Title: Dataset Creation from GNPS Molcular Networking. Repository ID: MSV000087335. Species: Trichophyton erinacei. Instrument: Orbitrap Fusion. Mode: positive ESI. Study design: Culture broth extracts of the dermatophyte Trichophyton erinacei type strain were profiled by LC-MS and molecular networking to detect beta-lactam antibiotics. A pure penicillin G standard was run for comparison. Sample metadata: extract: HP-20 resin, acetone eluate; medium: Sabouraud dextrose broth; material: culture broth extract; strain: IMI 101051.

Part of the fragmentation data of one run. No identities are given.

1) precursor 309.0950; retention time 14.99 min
strong (>30%): 281.0851
medium (5-30%): 211.0090 250.0100 252.0651 253.1331 263.0431 277.0221 278.0561 279.1141 282.1420 291.1230 292.0240
weak (<5%): 158.0800 183.1780 193.9711 235.2411 237.1461 239.0380 251.0521 257.0901 263.7820 265.9751 276.0800 280.0760 282.8790 290.2261

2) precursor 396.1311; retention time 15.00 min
strong (>30%): 309.0970 327.1160 352.0670 378.0511
medium (5-30%): 310.1271 311.1081 325.1120 352.9761 377.1071 379.1521
weak (<5%): 193.9920 228.0790 237.2511 251.0570 253.0661 254.0480 264.1100 265.8401 268.2661 275.8900 282.1901 283.0800 297.1360 302.8781 308.1411 313.1320 328.1960 329.0300 342.9480 350.1880 350.9940 360.1151 367.0311 368.0641 369.2680 380.0641

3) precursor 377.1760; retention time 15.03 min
strong (>30%): 331.1291 347.1731 348.1631 349.1400 358.2151 359.1831
medium (5-30%): 164.0450 184.0540 207.0491 216.0960 217.2231 218.1271 230.0971 234.1480 235.1311 237.0350 260.9951 263.0601 264.1511 264.9361 279.1391 280.0840 287.0351 292.7570 294.1190 303.3551 312.3380 313.7391 321.1831 321.9810 330.2001 332.1440 333.1160 334.3040 350.1190 360.2801

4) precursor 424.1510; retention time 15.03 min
strong (>30%): 376.1181
medium (5-30%): 377.1381 406.1391 407.0651
weak (<5%): 279.0930 327.0260 378.1221

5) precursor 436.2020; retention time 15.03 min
strong (>30%): 291.1141 390.1711 408.1291 409.1500 418.1731 419.1301
medium (5-30%): 193.0551 200.0360 209.2381 227.0120 260.9410 275.1330 289.2961 292.1521 293.0270 295.0920 305.0530 306.0280 307.0670 308.2761 319.3541 323.9061 337.1171 338.0370 346.1770 348.9781 365.1400 373.0881 379.0110 388.0470 389.2591 391.1641 393.2771 401.1660 407.0751 426.1340

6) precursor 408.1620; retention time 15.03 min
strong (>30%): 293.1130 311.0681
medium (5-30%): 265.0891 294.0790 312.0641 362.1350 379.1601 380.1561
weak (<5%): 265.9891 283.0700 292.2141 363.0970 364.1510 377.0270 389.1420 390.1811 391.1590

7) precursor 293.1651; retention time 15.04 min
strong (>30%): 265.0840
medium (5-30%): 266.0721 283.0621
weak (<5%): 197.1541 249.1841 251.1441 264.1541 275.1551 284.0610

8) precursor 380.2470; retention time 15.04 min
strong (>30%): 261.2771 282.2401 293.0860 309.1701 310.0871 311.0641 312.0540 335.2310 352.2461 353.1370 361.1551 362.1650 363.1441
medium (5-30%): 220.1360 232.1661 250.0760 251.1331 266.0431 266.9951 268.1721 279.0900 283.2820 292.1200 294.0181 295.1680 296.1471 307.1400 318.0060 324.9640 334.1611 336.1730 337.1561 337.9791 343.2320 350.1501 351.2131

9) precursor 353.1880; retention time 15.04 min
strong (>30%): 323.2291 324.2240 325.1631 335.1530
medium (5-30%): 194.1221 212.1991 237.2231 238.2671 239.1510 239.9050 253.2451 279.1320 293.1590 297.1270 305.1390 306.1521 307.2251 308.1761 309.1421 310.1430 326.1741 334.1320 336.1190
weak (<5%): 195.1161 209.0620 223.9730 241.0960 248.2641 268.0500 278.1440 281.1560 282.1091 293.9610 296.1430 298.2111 311.1790

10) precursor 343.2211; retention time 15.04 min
strong (>30%): 230.1581 254.0900 255.1401 325.2220
medium (5-30%): 148.1270 184.2161 196.1851 209.1411 212.1691 229.1051 256.2101 257.1660 258.1951 275.0891 295.2300 296.1541 297.1450 298.0840 299.2301 307.1840 308.2581 315.1631 326.0571
weak (<5%): 202.1531 237.0510 240.2381 241.2891 243.0751 244.0111 249.2691 279.2500 287.9781 300.1951 314.1360 316.1451 324.3120

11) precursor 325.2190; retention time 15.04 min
strong (>30%): 212.1891 279.1041 297.1151 307.0670
medium (5-30%): 164.0641 178.1111 181.1231 194.1041 208.1401 211.1350 213.1641 214.2171 225.0991 226.1201 228.1191 236.1150 239.0901 239.9930 241.0091 253.1301 254.0561 255.1041 256.0480 257.1081 268.0981 269.0820 270.0440 277.2801 280.2461 281.1171 282.1400 296.1400 298.1731 306.0601 308.1960 309.0850

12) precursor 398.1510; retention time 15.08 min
strong (>30%): 309.1130 350.1041 380.1660
medium (5-30%): 261.0591 310.0561 327.0750 328.1081 351.1230 352.1360 381.1800
weak (<5%): 261.9781 279.1031 281.1051 291.0510 292.0261 299.0361 304.1291 353.1060 354.1081 355.1220 362.1600 369.1080 370.0881 379.3271

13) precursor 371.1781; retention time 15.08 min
strong (>30%): 254.1240 293.2430 311.9850 323.1190 326.1611 328.3811 340.1121 352.0370 353.1210
medium (5-30%): 137.1711 156.0780 166.0050 212.2250 217.1890 226.9390 229.8340 239.2791 241.8650 255.1701 258.1790 269.2370 271.8510 281.0810 283.0850 286.0790 287.3490 302.1490 313.9921 315.1660 324.0580 325.3990 335.1890 343.0620 344.1031 354.1730 369.3410

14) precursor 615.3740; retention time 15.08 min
strong (>30%): 421.3181 439.2891 579.3130 597.3440
medium (5-30%): 245.1841 263.2291 351.1861 363.1501 365.2721 419.3150 440.2421 457.2821 487.3421 580.2840 598.4581
weak (<5%): 215.0581 264.1550 283.2890 291.1780 303.1720 329.2040 334.2120 359.3210 381.1960 391.1250 394.1521 403.2080 405.2210 418.3091 422.1270 437.2910 488.2971 549.2010 559.5350 569.2330 603.9300

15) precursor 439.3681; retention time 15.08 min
strong (>30%): 421.3531
medium (5-30%): 201.1391 203.2171 205.2060 233.1421 381.2531 403.3551 409.3921 411.2751 422.3740
weak (<5%): 147.0000 165.1220 175.0561 189.0710 191.1761 199.0951 207.1081 212.9990 217.0781 219.0761 220.9481 245.1401 255.2650 271.1230 273.2801 299.3110 303.2421 311.2821 313.2821 325.1630 353.2891 355.2451 382.1360 393.3781 410.2321 423.3900

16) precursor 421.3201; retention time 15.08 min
strong (>30%): 201.2061 253.1921 403.3170
medium (5-30%): 133.0230 144.9650 149.1921 173.0940 175.1731 177.0730 187.1091 189.1370 199.1781 204.2451 213.1131 215.2381 217.1990 219.2491 227.1331 229.2301 233.2611 241.1701 243.2450 255.2630 267.2231 281.2841 283.2171 285.2321 297.2910 311.2901 313.3610 323.1671 325.2160 337.2401 363.2460 379.3781 393.2880

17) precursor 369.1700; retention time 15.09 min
strong (>30%): 323.2171 324.1521
medium (5-30%): 210.1081 253.1151 293.1071 294.0640 322.1740 340.1960 341.1971 342.1560 351.1750
weak (<5%): 182.1681 211.0951 224.0941 225.1661 226.1341 237.0861 238.1060 239.0901 254.0730 255.0281 256.0611 257.1431 265.1240 266.1880 295.0731 311.1281 312.1511 313.1451 325.1490 326.2180 327.2001 333.1360 339.2220 350.1571 352.1100

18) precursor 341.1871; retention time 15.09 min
strong (>30%): 228.1241 248.1391 293.1741 295.1851 296.1790 313.1660 323.1511
medium (5-30%): 193.1031 194.1790 210.0840 224.0001 227.1300 242.1160 250.0751 255.0930 256.0331 257.0190 265.0630 266.9921 269.2111 270.0521 273.1330 278.2431 281.2401 284.0981 285.1080 294.1741 297.2711 298.0930 299.1851 305.2901 311.2951 312.2591 314.1200 322.1260 324.1671

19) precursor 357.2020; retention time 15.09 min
strong (>30%): 224.1670 311.2001 312.1400 339.1911
medium (5-30%): 144.0631 164.0961 190.8060 192.1371 198.1581 199.0440 210.0950 225.2350 229.1671 240.1181 241.0791 244.1031 249.0580 254.1480 255.1041 258.1040 259.1301 260.1210 261.0680 271.0530 272.0620 283.0670 286.0651 289.1790 294.0490 301.1561 302.0571 313.1730 315.2520 328.1861 329.1411 340.1281

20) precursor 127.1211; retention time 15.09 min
strong (>30%): 82.0881 99.1171
medium (5-30%): 70.0371 84.0781 86.1061 98.0651
weak (<5%): 71.0910 83.0600 85.0121 100.0230 109.0940

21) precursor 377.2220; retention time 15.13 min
strong (>30%): 230.1751 289.1761 341.1691 359.1690
medium (5-30%): 166.1211 184.1311 231.1360 243.1421 290.1081 291.0941 329.1821 331.1591 342.1071 349.2220 360.1511
weak (<5%): 120.0351 150.0921 188.1371 196.1841 212.1430 220.9930 228.1541 233.0811 234.1851 244.1061 245.1381 246.1691 274.0431 275.1031 292.0681 313.2100 330.1541 332.1510 334.1911 347.1181 350.1200

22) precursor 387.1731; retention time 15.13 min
strong (>30%): 339.2171 341.1711 357.1910 358.2751 359.1891 369.2330
medium (5-30%): 120.1411 228.0731 244.1521 246.3110 298.0331 316.0131 323.1221 331.2061 340.1670 343.0540 344.0561 351.1640 356.2971 360.2060 368.3990 370.1241
weak (<5%): 228.9570 235.0780 239.2260 256.0100 271.2090 293.1691 299.1480 303.1190 317.0291 327.2600 330.1290 332.0100 342.1630 346.1570

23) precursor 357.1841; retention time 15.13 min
strong (>30%): 164.1141 194.1171 244.1111 261.1121 311.1781 329.1870 339.2521
medium (5-30%): 165.1291 166.0001 198.0731 210.1301 211.1561 228.1870 243.1081 245.0060 272.1691 301.1750 312.1731 315.0250 321.1731 330.0930 340.1981
weak (<5%): 132.0620 202.1180 206.2120 211.8710 233.1551 238.0030 246.1090 261.9350 265.2710 283.2021 288.9480 299.1890 317.1180 342.7320

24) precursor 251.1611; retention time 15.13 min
strong (>30%): 233.1660
medium (5-30%): 136.1011 191.1561 192.0581 195.0730 205.2221 206.1571 207.1710 222.1781 223.1491 224.0701 232.2851 234.0441
weak (<5%): 80.0521 136.9781 159.1091 175.1340 177.1191 178.2161 179.1641 194.0441 196.0171 203.1860 204.2220 208.1061 209.0301 215.1860 221.2400

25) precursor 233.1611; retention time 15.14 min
strong (>30%): 205.2371
medium (5-30%): 135.1300 148.0891 159.0471 177.0960 178.1671 191.0960 203.1420 204.1561 206.0831 215.1591
weak (<5%): 121.0990 149.1301 159.9911 162.0861 163.0890 163.8951 176.1851 179.1661 189.8810 192.1631 216.1941 217.0471

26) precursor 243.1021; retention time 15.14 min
strong (>30%): 172.1031 198.0781 200.0621
medium (5-30%): 173.0791 199.0261 215.2181 216.1351 226.0411
weak (<5%): 91.0460 120.0930 201.0990 217.0881 224.9541 226.8761

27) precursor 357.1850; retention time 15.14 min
strong (>30%): 214.0751 311.1931 312.1600 329.1300 330.1271
medium (5-30%): 136.1130 137.0290 198.1001 204.1660 215.1221 228.1431 242.0671 255.1241 256.9621 258.0800 283.1060 313.1701 314.1821 316.2461 339.1720 340.1801
weak (<5%): 119.0090 186.0630 229.1201 246.0070 254.1491 255.9310 269.9980 271.1241 273.0611 285.0871 287.1350 315.0731 322.2241 326.9951 328.1611

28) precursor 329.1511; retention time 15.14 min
strong (>30%): 216.1131 258.0230 284.1811 311.1140 312.1470
medium (5-30%): 132.1351 136.0871 171.0681 184.1151 198.1491 215.2751 230.0851 230.9671 244.1251 257.2661 258.9341 261.0981 262.0161 276.0661 283.2751 284.9821 301.1620 302.1540
weak (<5%): 182.1621 199.0760 217.1300 218.1801 225.1460 232.0711 235.0051 243.0390 245.0410 260.0000 274.1331 277.0340 299.2180

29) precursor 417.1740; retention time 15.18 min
strong (>30%): 274.0880 370.1190 371.0591 372.0311 388.1490 389.0691 390.1370 398.2081 399.1310
medium (5-30%): 273.1620 281.1311 287.0040 289.1770 299.1341 301.0700 302.1710 305.2320 315.9670 318.0090 339.8941 347.7631 351.2411 352.1561 356.0621 357.1691 358.2381 360.0570 361.0311 362.1100 369.0211 372.9920 381.0570 385.1081 400.1691 401.2491 407.3300

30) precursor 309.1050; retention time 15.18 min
strong (>30%): 281.0870
medium (5-30%): 211.0761 235.0831 250.0611 253.1131 263.1161 264.0740 278.1291 279.1281 280.2581 282.0280 291.0601 292.0210
weak (<5%): 183.0861 212.0551 221.0911 222.0661 225.0951 236.0791 239.0881 251.0240 252.0281 276.1051 277.1301

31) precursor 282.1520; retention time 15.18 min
strong (>30%): 163.0490 211.0931 225.1171 239.1531 253.0780 254.0800 263.1500 264.1271
medium (5-30%): 120.0111 135.0851 168.1320 169.0160 170.0271 183.1510 185.1830 196.1280 197.1290 198.1071 199.0350 209.1721 212.0691 226.0951 234.1491 235.0560 236.0181 237.1231 238.1061 251.1721 252.0991 265.0721 279.0911
weak (<5%): 163.8261 167.1050 186.1311 187.1280 255.1721

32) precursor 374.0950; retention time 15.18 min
strong (>30%): 247.0490 282.0901 302.1391 330.1080 331.1011 346.0941
medium (5-30%): 246.0521 248.0501 274.1051 275.0760 276.0641 283.0611 284.1111 285.1471 286.0930 287.1341 300.0450 301.0461 303.0881 310.1350 311.1490 328.0821 329.1310 332.0821 347.0290
weak (<5%): 259.1800 273.0941 288.0110 290.0511 291.1111 292.1960 303.9441 313.0880 315.1410 332.7610 356.1941

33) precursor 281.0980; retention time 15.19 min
strong (>30%): 225.1541 235.1381 253.1081 263.0750 264.0370
medium (5-30%): 183.0941 184.0620 185.1150 197.1441 198.0921 207.1581 208.0790 210.1081 211.0751 212.0981 223.1000 224.0911 226.1491 227.1421 236.0941 237.1191 238.0781 239.0691 240.0631 251.1641 252.0831 254.0710 262.1181
weak (<5%): 136.1031 162.0151 169.1050 180.1030 196.0860 199.0270 209.0591 234.1011

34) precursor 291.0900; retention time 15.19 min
strong (>30%): 262.1180 263.0930
medium (5-30%): 235.0951 245.0880 263.9910 272.1560 273.1721 276.0941 281.1070
weak (<5%): 176.0671 178.0881 189.9941 192.0431 193.2281 205.1231 206.0910 207.1011 217.1590 219.1351 220.0401 221.0111 231.2200 234.0991 235.9891 238.1380 244.0901 246.1790 247.1071 248.1440 249.1091 255.2261 260.2331 261.1530 274.0991 275.1111 277.0021

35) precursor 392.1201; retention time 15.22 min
strong (>30%): 291.0731
medium (5-30%): 263.0901 292.0200 293.0970 309.1190 310.0531 346.1021 348.0961 374.0951
weak (<5%): 264.0691 281.0941 289.8111 294.1270 330.1400 347.0481 349.1381 364.1311 375.0520

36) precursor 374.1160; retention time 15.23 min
strong (>30%): 247.0981 282.1081 302.1120 310.0970 330.1471 331.0960 346.0810
medium (5-30%): 246.1591 248.1061 274.1080 275.0730 276.1611 282.9971 284.0991 285.0851 287.0461 300.0860 301.0930 303.0531 311.0520 328.1211 329.0640 332.0540 347.0910
weak (<5%): 259.0961 273.1320 286.0280 288.0951 291.0210 292.0390 312.1760 313.0110 318.3780 347.8501 356.0840 359.0610

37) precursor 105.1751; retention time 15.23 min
strong (>30%): 79.0630
medium (5-30%): 76.9441 79.9390

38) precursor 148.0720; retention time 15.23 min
strong (>30%): 106.1260 130.1561 131.1051
medium (5-30%): 103.1261 119.1111 120.0641 121.1470 129.0500 132.1291 132.9581
weak (<5%): 68.9540 79.9820 92.9850 93.8861 103.9020 107.1121 117.0891 117.9501 124.8920

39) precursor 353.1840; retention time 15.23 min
strong (>30%): 194.1670 307.1681 308.0490 309.1891 324.0771 325.1920 326.0620 335.1541 336.1161
medium (5-30%): 208.1001 212.0961 220.0410 235.0560 237.1490 238.0240 239.0041 240.1911 249.1231 253.0311 265.2460 279.2730 281.0881 293.1190 295.9881 297.2050 305.1660 306.1460 310.2490 316.0601 322.0341 323.2770 334.0741
weak (<5%): 196.1101 222.1311 225.1491 226.1411

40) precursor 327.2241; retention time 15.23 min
strong (>30%): 249.2231 291.2511 309.1971
medium (5-30%): 235.1581 240.1391 241.0611 250.2300 281.1060 292.1761 298.1471 299.1731 308.2921 310.2401
weak (<5%): 151.1271 179.1281 180.1820 207.1821 208.1470 213.1991 221.1811 227.0781 228.0741 236.0580 239.0841 242.1551 257.2821 258.2491 265.1301 267.0950 271.1461 272.2180 279.3011 282.1681 300.1551 312.1381 319.1290
